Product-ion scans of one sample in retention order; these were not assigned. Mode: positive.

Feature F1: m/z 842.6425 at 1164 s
# mass,rel. int.
784.5855,999
783.5251,624
701.5647,568
760.5370,336
657.6329,327
184.0873,105
558.3580,93
656.7446,90
782.5649,82
761.5140,55

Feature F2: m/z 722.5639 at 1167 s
# mass,rel. int.
184.0744,999
185.0780,270
186.0788,117
722.5627,90
184.0502,23
125.0004,12
184.1063,12
598.4929,11

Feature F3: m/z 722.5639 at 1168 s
# mass,rel. int.
184.0190,999
185.0283,292
186.0342,144
598.5300,135
722.5721,102
705.4824,25
597.6492,15

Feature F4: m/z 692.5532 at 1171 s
# mass,rel. int.
184.0743,999
185.0779,243
692.5563,140
186.0787,108
184.0507,17
104.1075,16
125.0008,10

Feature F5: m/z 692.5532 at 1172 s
# mass,rel. int.
183.9681,999
185.0045,284
186.0196,133
451.3255,44
452.3420,28
481.3855,15
450.2878,13
482.4633,12
269.1902,11
509.5640,11

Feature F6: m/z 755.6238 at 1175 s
# mass,rel. int.
184.0121,999
185.0425,244
696.4921,142
186.0350,90
695.4572,54
572.4834,29
631.6059,17
483.3196,12

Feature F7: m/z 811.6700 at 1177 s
# mass,rel. int.
753.6193,999
184.0135,406
528.2277,121
186.1080,114
185.0817,113
714.7360,103
752.5202,97
464.3660,61
506.4092,57
529.2938,54

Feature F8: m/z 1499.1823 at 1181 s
# mass,rel. int.
746.5765,999
753.6671,970
760.5908,150
767.6712,127
752.6909,103
1440.2472,53
936.7227,52
929.7253,45
747.6028,28
1439.5922,17

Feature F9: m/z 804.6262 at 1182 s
# mass,rel. int.
746.5751,999
619.5616,702
605.5776,528
663.6048,480
184.1328,129
745.3915,94
631.6093,80
761.5665,80
787.6284,33
768.6788,27

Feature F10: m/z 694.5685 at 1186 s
# mass,rel. int.
184.0744,999
185.0780,309
186.0788,126
184.0540,27
694.5668,14
104.1076,13
125.0001,12

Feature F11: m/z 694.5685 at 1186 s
# mass,rel. int.
184.0368,999
185.0365,324
186.0341,115
651.4850,15
483.4151,10

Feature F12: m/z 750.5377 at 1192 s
# mass,rel. int.
365.2567,999
364.2546,819
366.2274,504
386.2496,494
732.5160,380
387.2626,354
385.2418,251
267.2934,39
609.5374,25
731.8164,25

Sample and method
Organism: Homo sapiens
Instrument: LTQ Orbitrap Velos
Sample: time: 48 h; treatment: viral protein NSP13 plasmid; material: cells; strain: HEK293T
Project: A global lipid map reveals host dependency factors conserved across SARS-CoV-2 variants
